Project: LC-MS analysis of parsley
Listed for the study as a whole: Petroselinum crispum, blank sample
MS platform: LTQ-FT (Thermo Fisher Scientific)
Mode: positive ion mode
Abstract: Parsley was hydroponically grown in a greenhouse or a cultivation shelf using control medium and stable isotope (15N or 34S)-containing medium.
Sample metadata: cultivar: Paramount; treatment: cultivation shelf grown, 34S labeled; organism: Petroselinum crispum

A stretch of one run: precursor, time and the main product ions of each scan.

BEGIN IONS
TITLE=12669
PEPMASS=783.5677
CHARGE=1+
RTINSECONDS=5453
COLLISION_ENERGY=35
519.554 999
765.640 865
766.557 585
694.206 359
512.120 324
502.609 304
767.568 283
625.372 264
583.519 246
375.412 246
776.041 246
742.652 227
306.123 227
579.667 226
734.660 214
708.400 208
727.374 190
726.617 190
748.197 189
587.413 189
387.248 170
491.988 170
453.535 170
697.310 170
445.684 154
436.904 152
506.749 152
670.048 151
617.592 133
451.536 133
523.709 132
723.345 114
END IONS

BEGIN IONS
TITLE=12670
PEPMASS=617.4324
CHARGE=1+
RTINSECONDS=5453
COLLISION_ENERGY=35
423.424 999
288.288 878
599.507 421
461.476 163
575.668 140
409.451 119
421.408 104
582.644 102
600.497 88
395.377 79
431.463 75
544.605 75
465.333 70
588.514 66
573.693 65
585.645 63
463.565 62
281.308 60
479.504 56
213.186 55
540.710 52
554.633 52
571.916 49
391.108 48
428.370 45
311.317 44
516.699 42
END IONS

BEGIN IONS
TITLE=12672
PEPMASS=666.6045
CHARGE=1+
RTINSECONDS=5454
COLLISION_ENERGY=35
648.481 999
649.757 700
657.085 427
354.335 377
657.808 351
492.536 313
479.155 296
630.535 263
603.749 214
561.644 201
607.500 201
341.254 191
551.952 176
569.316 156
636.570 151
584.583 151
588.594 138
589.753 138
484.195 138
651.239 128
556.938 126
647.870 126
388.837 114
541.137 102
621.802 100
609.213 88
END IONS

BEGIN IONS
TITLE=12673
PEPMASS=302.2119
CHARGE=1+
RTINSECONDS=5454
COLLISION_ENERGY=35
284.192 999
154.971 97
186.025 92
242.216 87
260.317 80
258.269 64
141.062 62
256.180 62
169.085 60
182.119 53
241.287 52
259.224 51
204.099 45
234.085 45
267.263 45
172.086 43
285.182 40
END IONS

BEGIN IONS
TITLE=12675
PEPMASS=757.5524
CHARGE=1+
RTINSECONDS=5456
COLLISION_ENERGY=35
740.565 999
501.399 867
497.474 758
479.565 589
739.547 578
281.155 472
429.128 302
659.542 225
627.628 209
415.258 202
652.414 171
502.371 163
643.767 155
711.633 155
598.704 155
503.180 132
578.495 119
617.583 118
597.347 109
721.262 109
571.744 102
570.400 101
520.398 95
628.888 93
653.690 86
522.238 78
713.612 78
621.379 78
581.292 78
498.776 70
561.253 70
379.316 62
626.399 62
615.219 62
604.506 55
554.465 47
END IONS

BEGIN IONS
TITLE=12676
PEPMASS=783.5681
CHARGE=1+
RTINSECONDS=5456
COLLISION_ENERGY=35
766.641 999
503.496 928
765.482 767
501.566 719
547.507 697
523.744 536
634.337 375
738.099 375
721.069 350
723.677 305
733.816 303
485.243 288
369.892 283
571.322 283
393.698 280
506.568 280
667.427 257
740.430 257
467.452 257
579.329 257
341.313 256
521.725 256
558.425 256
671.783 256
476.293 256
524.622 233
649.631 232
741.178 213
685.424 212
422.343 210
643.949 210
725.947 187
365.329 163
END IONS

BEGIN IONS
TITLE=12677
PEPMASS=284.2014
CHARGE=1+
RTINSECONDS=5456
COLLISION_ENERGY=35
256.192 999
266.227 125
184.050 86
157.024 86
186.116 82
248.243 61
185.054 57
242.187 53
END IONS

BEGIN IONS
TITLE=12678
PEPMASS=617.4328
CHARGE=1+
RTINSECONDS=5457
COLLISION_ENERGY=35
288.279 999
423.455 940
599.523 474
421.499 182
461.550 156
585.585 126
582.561 115
600.614 114
598.739 105
588.687 99
540.582 99
575.626 86
573.710 81
449.512 75
213.138 68
572.759 66
478.735 62
283.242 62
487.414 59
433.522 58
465.387 57
409.419 55
460.443 51
479.475 51
526.518 51
557.598 50
363.292 48
223.110 48
544.343 47
388.353 47
568.562 46
574.866 45
589.713 45
187.231 41
500.266 41
END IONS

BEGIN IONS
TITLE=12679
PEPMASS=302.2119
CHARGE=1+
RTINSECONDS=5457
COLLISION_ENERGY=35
284.198 999
155.061 123
242.213 101
260.245 80
186.136 79
258.291 77
141.001 73
267.261 65
259.179 63
169.107 57
182.087 56
256.203 52
116.986 45
183.099 42
END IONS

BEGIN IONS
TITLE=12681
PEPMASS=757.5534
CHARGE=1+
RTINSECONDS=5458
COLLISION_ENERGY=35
501.457 999
497.432 815
739.408 698
479.054 533
281.124 449
659.680 209
479.694 188
543.565 129
729.657 124
579.456 124
519.107 120
610.576 116
429.168 114
558.457 94
397.975 85
513.372 84
341.105 84
407.257 75
538.449 75
741.943 74
628.125 74
711.566 70
273.956 69
374.223 69
503.322 67
723.767 65
466.350 60
507.409 60
595.423 60
619.081 60
462.394 60
609.556 60
368.920 55
627.513 55
265.044 55
494.653 55
END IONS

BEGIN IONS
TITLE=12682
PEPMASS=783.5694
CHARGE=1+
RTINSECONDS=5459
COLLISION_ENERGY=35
767.273 999
521.533 707
765.593 635
510.435 587
766.477 538
503.776 465
374.726 440
479.530 416
723.628 415
635.370 391
659.372 391
738.134 391
716.583 348
726.581 348
505.107 343
548.242 294
666.446 293
379.076 269
522.307 269
669.815 269
555.322 253
583.330 245
484.159 245
475.080 244
738.980 220
END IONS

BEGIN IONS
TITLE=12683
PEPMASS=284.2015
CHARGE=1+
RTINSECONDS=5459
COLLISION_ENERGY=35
256.220 999
266.214 101
184.056 101
186.038 96
157.018 73
185.029 51
242.199 46
248.276 42
END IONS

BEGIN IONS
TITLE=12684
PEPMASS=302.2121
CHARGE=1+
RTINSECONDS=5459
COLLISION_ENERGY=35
284.169 999
154.995 110
242.247 91
186.122 71
258.323 66
260.287 66
140.967 65
256.223 51
169.069 51
182.057 48
267.296 47
259.217 45
204.155 41
END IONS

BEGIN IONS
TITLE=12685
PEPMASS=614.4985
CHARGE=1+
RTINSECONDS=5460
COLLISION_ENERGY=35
586.662 999
572.936 270
587.751 241
284.180 162
596.728 140
596.079 69
555.615 60
END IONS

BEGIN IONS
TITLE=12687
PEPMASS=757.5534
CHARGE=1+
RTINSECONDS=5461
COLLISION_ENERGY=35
739.156 999
501.438 857
497.449 798
627.938 376
740.466 264
281.010 231
610.485 192
727.560 175
479.438 171
503.150 164
725.461 153
267.075 153
631.921 148
603.502 148
574.744 147
493.220 99
520.646 88
625.539 88
442.368 87
585.585 71
275.009 71
475.367 71
482.300 71
500.119 71
700.718 71
437.319 67
582.464 66
609.874 60
249.136 60
477.257 55
355.005 49
641.468 49
465.259 44
666.712 44
END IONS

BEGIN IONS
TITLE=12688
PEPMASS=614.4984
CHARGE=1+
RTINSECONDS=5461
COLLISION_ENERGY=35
586.642 999
596.448 297
587.676 218
572.691 217
573.386 191
555.722 56
597.452 54
242.091 45
321.349 42
256.247 41
END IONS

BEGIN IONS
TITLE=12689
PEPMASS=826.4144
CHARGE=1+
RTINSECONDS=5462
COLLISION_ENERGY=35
646.430 999
808.528 949
751.470 596
574.545 448
592.452 427
705.510 350
445.463 315
680.432 311
780.560 300
463.500 293
517.451 272
807.733 269
798.632 267
733.442 237
674.344 230
628.572 228
499.535 199
546.461 172
723.478 164
516.532 146
769.565 145
462.483 141
556.523 123
790.473 121
610.537 110
480.409 109
564.467 98
770.534 97
481.343 93
528.368 92
687.548 88
797.976 72
600.449 71
582.026 68
518.507 66
446.453 63
END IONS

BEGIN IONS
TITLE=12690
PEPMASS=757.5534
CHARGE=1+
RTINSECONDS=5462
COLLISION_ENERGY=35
741.565 999
299.035 307
498.548 277
503.664 277
731.570 259
480.552 237
621.103 229
225.157 211
443.029 208
281.211 208
501.498 189
585.117 189
502.444 189
439.519 179
341.074 159
497.370 159
674.315 149
683.880 149
740.343 139
505.358 129
391.355 129
281.875 129
327.008 120
241.189 119
706.467 119
342.291 119
559.484 109
671.373 109
715.944 109
729.862 109
727.634 109
555.578 99
626.701 99
370.108 89
375.465 89
620.470 89
END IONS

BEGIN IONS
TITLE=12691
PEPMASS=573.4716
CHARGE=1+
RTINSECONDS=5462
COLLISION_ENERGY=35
555.552 999
243.231 144
554.835 141
431.454 98
461.408 81
321.154 58
491.437 45
556.472 43
221.089 42
END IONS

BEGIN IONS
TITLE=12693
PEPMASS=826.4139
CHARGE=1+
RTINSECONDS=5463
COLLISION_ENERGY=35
808.492 999
646.421 739
751.422 360
574.496 348
798.526 341
705.501 334
628.487 292
517.441 259
445.446 238
592.463 238
733.467 225
463.489 213
499.523 210
680.480 173
528.490 165
723.550 162
780.580 157
790.581 157
610.484 139
674.456 121
481.382 117
556.615 98
546.406 97
600.480 93
462.520 78
769.367 72
476.483 71
582.568 70
480.412 69
764.565 68
669.518 67
471.333 63
568.412 63
516.260 63
346.279 62
687.483 62
END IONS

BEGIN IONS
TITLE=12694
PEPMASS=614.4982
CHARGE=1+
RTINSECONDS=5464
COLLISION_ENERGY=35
586.644 999
284.146 271
596.535 212
587.724 211
572.613 206
573.517 126
END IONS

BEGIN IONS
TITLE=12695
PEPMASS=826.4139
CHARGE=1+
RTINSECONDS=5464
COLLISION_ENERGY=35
646.383 999
808.499 844
751.443 405
574.467 380
647.444 375
809.457 348
705.468 285
733.449 284
628.388 253
463.449 246
592.587 244
798.539 238
499.418 225
723.478 199
517.558 193
680.453 187
674.307 158
752.484 153
780.525 151
462.546 144
445.528 136
575.465 135
706.483 134
464.463 125
528.474 123
591.862 122
516.666 118
770.633 113
556.389 112
799.594 109
518.538 95
546.439 93
480.486 87
790.411 86
500.487 86
568.312 86
END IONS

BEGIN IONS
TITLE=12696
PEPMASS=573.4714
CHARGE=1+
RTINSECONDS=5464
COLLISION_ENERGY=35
555.585 999
243.222 143
321.313 78
461.412 56
END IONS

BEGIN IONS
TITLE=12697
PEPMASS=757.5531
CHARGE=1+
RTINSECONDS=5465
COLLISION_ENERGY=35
281.185 999
740.694 864
741.447 823
282.095 719
250.092 678
715.487 615
325.292 593
501.439 570
740.089 489
498.556 466
576.167 466
565.293 445
724.507 443
429.511 424
540.204 360
502.311 360
516.479 339
689.852 318
235.979 318
467.408 300
742.219 274
629.413 254
267.147 254
609.511 233
439.345 233
517.787 233
561.109 212
575.393 212
583.369 211
387.281 191
627.009 191
602.275 190
579.351 169
479.187 169
496.576 154
END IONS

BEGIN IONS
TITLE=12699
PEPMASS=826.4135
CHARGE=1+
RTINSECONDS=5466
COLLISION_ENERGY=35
646.375 999
808.501 714
751.490 427
574.494 358
463.420 314
628.391 313
592.494 305
517.422 296
499.431 284
705.572 273
733.536 262
798.579 233
445.417 206
680.369 196
528.521 175
674.510 164
780.499 159
807.665 157
723.477 145
462.332 128
610.564 122
546.533 120
556.456 115
516.419 97
790.480 97
687.425 95
582.482 92
679.486 90
750.861 89
573.844 82
460.501 80
346.390 79
769.524 78
704.964 73
480.483 71
568.494 68
END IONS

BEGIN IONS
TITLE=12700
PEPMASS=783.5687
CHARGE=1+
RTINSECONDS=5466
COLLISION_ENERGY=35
764.642 999
765.605 617
503.438 493
521.643 409
599.706 407
747.434 321
501.287 298
489.586 273
543.396 260
641.406 258
672.470 247
721.606 235
302.308 235
733.232 223
402.147 223
390.349 211
577.825 210
505.518 210
559.281 198
536.205 198
339.223 186
719.496 186
750.899 186
735.228 186
463.563 173
618.209 173
571.232 163
726.314 161
649.535 161
519.454 161
523.541 161
504.616 148
511.442 136
529.023 136
271.055 136
541.558 136
END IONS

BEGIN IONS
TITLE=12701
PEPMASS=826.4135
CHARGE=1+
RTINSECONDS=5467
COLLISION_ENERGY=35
646.418 999
808.516 758
574.522 401
705.445 372
751.464 364
647.439 357
809.589 294
463.417 277
592.468 240
733.395 236
499.446 232
680.382 232
628.455 230
445.443 228
798.513 227
674.457 184
752.461 183
517.466 181
575.507 166
723.461 152
528.496 146
464.446 129
629.597 128
790.553 124
610.434 122
734.461 118
556.592 114
706.520 108
688.510 105
516.670 104
593.596 102
687.559 95
462.404 95
780.443 93
480.516 92
600.637 92
END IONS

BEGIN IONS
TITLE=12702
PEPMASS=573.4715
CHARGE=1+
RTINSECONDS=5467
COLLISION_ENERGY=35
555.466 999
243.163 141
431.447 87
321.271 78
461.377 63
537.534 50
END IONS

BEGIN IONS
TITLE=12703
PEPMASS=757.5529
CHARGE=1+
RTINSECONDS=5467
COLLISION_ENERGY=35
498.358 999
741.724 944
280.990 673
429.315 626
282.270 625
497.590 564
630.429 362
283.282 324
502.866 314
660.365 313
742.510 295
501.258 290
723.987 276
597.094 242
415.221 241
631.814 230
575.036 205
406.291 205
476.656 185
699.577 183
523.191 181
618.176 181
353.321 169
574.077 169
341.981 169
613.527 169
686.459 169
637.657 159
715.264 157
249.810 157
561.352 145
655.967 145
431.379 144
587.555 132
420.417 132
572.459 132
END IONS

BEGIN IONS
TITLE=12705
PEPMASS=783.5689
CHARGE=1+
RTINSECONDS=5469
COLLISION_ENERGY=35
765.377 999
764.408 394
636.908 233
711.431 206
521.336 205
647.838 170
434.347 161
523.657 161
411.397 152
710.103 152
749.585 152
586.440 144
477.319 143
540.774 135
516.580 134
701.940 134
727.604 134
503.287 134
741.116 134
668.513 125
440.286 116
585.231 108
625.264 107
677.268 107
737.280 107
255.147 107
507.473 107
746.794 107
525.658 98
721.776 98
554.161 98
611.873 98
719.734 98
331.047 98
263.178 89
441.196 89
END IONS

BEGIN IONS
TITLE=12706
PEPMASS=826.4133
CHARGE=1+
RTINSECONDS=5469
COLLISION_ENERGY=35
646.381 999
808.461 876
574.436 457
751.465 455
705.427 348
463.426 304
647.472 303
809.570 294
592.475 277
628.435 268
680.459 249
517.416 239
798.510 219
733.391 218
674.392 210
499.496 208
445.501 182
752.424 180
706.429 152
723.449 149
780.590 142
610.452 140
575.554 135
556.432 131
500.477 122
799.499 121
528.469 119
790.516 119
687.448 112
629.494 112
462.483 111
770.452 105
464.485 105
734.436 96
346.348 93
681.404 92
END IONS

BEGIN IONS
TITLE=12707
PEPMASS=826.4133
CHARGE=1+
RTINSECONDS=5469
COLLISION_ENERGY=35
809.457 999
647.454 896
752.400 457
706.424 349
575.471 328
810.432 294
518.500 275
799.472 262
464.421 257
734.480 257
593.475 249
681.387 245
629.518 238
646.554 219
500.455 204
463.438 197
648.393 186
499.538 183
675.467 179
724.450 136
517.416 135
680.450 124
445.531 118
501.548 116
529.490 113
791.481 112
688.386 110
446.458 110
547.499 106
753.374 106
557.502 100
574.569 99
611.494 96
770.495 93
519.623 92
583.504 92
END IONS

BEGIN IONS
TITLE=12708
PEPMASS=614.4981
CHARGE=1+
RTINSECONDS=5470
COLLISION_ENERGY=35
586.641 999
587.666 649
597.611 303
284.278 220
573.580 160
285.274 132
596.499 127
556.599 83
574.508 75
569.032 72
555.642 56
588.693 55
598.572 44
243.277 43
499.417 42
242.141 41
END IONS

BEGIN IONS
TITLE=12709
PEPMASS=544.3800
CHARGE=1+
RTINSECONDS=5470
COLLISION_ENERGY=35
526.396 999
302.289 733
502.562 320
527.458 311
503.530 233
415.334 216
488.498 194
516.450 160
471.408 125
500.001 99
259.023 77
169.000 75
329.198 72
485.394 71
472.495 67
403.043 65
228.218 65
209.027 61
407.720 59
406.334 57
500.602 52
258.202 51
507.297 51
529.657 51
319.394 49
290.274 49
400.172 48
515.341 48
285.289 48
418.759 47
388.425 47
416.461 47
484.666 46
330.878 45
495.269 44
321.095 44
END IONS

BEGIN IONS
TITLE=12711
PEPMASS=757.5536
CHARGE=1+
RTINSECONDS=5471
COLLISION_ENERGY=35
738.362 999
739.349 739
274.150 554
501.588 487
608.966 279
573.619 217
609.751 155
659.852 139
442.258 114
712.594 110
593.762 109
627.166 109
557.146 106
710.331 105
694.473 104
361.375 98
595.645 89
425.190 83
519.289 83
666.268 78
495.228 78
644.369 78
572.999 73
701.599 73
419.434 67
740.500 63
576.099 62
632.419 62
541.460 62
471.308 62
465.464 62
502.590 57
463.548 57
619.216 57
741.681 52
657.845 46
END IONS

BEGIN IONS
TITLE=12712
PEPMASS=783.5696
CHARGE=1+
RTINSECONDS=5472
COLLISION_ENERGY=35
764.719 999
503.454 605
765.497 246
747.431 227
684.896 218
680.787 179
739.694 169
411.299 168
750.704 159
667.631 159
521.728 151
344.678 150
723.461 149
709.918 139
593.653 124
662.763 119
684.276 119
720.442 119
318.211 119
766.129 118
693.324 113
599.527 109
530.408 109
536.370 109
501.716 108
224.154 101
486.795 98
606.525 89
453.376 69
END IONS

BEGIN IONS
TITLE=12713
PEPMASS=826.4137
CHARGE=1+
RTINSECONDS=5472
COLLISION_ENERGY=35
809.508 999
647.449 891
752.468 450
575.555 341
706.489 332
593.485 323
734.514 314
646.722 306
799.455 296
464.469 284
518.459 281
810.528 280
681.435 272
724.413 242
500.536 241
629.580 232
463.428 227
517.441 218
446.422 186
648.408 174
675.387 171
781.529 159
791.432 157
499.570 154
611.480 152
680.552 144
445.543 134
753.401 129
574.743 125
547.575 124
707.493 122
771.496 121
557.516 116
689.469 111
529.461 110
592.447 106
END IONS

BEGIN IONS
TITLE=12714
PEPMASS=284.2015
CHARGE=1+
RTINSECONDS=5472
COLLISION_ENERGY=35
268.225 999
257.214 599
129.982 375
230.146 240
258.242 196
269.307 183
131.984 175
158.009 158
202.172 140
172.087 138
131.069 136
184.076 126
173.059 110
186.111 107
144.043 102
157.114 95
141.984 82
106.967 82
162.122 81
256.086 79
244.294 78
105.995 76
160.106 75
170.089 74
185.063 65
156.054 62
228.204 62
200.189 60
183.129 58
145.999 55
174.093 54
159.069 53
187.142 51
117.974 46
198.141 46
214.253 45
END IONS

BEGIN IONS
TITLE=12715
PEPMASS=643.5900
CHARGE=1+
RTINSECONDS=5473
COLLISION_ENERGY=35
625.510 999
591.239 201
579.493 148
446.982 137
474.996 137
597.347 117
599.232 105
477.366 97
514.807 92
509.716 90
343.382 90
571.672 84
615.583 84
541.451 84
555.375 84
273.289 84
293.271 78
627.648 72
526.975 72
583.276 71
375.216 71
556.642 71
497.302 71
612.618 65
341.979 65
550.879 64
501.274 58
626.697 58
449.367 58
444.044 51
END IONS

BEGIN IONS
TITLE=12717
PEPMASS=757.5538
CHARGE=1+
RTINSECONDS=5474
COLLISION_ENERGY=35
738.476 999
739.491 602
497.414 527
501.369 485
627.250 309
609.342 290
479.790 199
628.434 161
274.337 156
606.548 97
661.656 92
688.425 77
697.095 77
663.658 73
400.137 60
435.490 57
444.311 56
583.033 56
478.048 52
672.421 49
490.119 48
740.473 45
415.312 44
573.567 44
713.723 44
552.470 40
END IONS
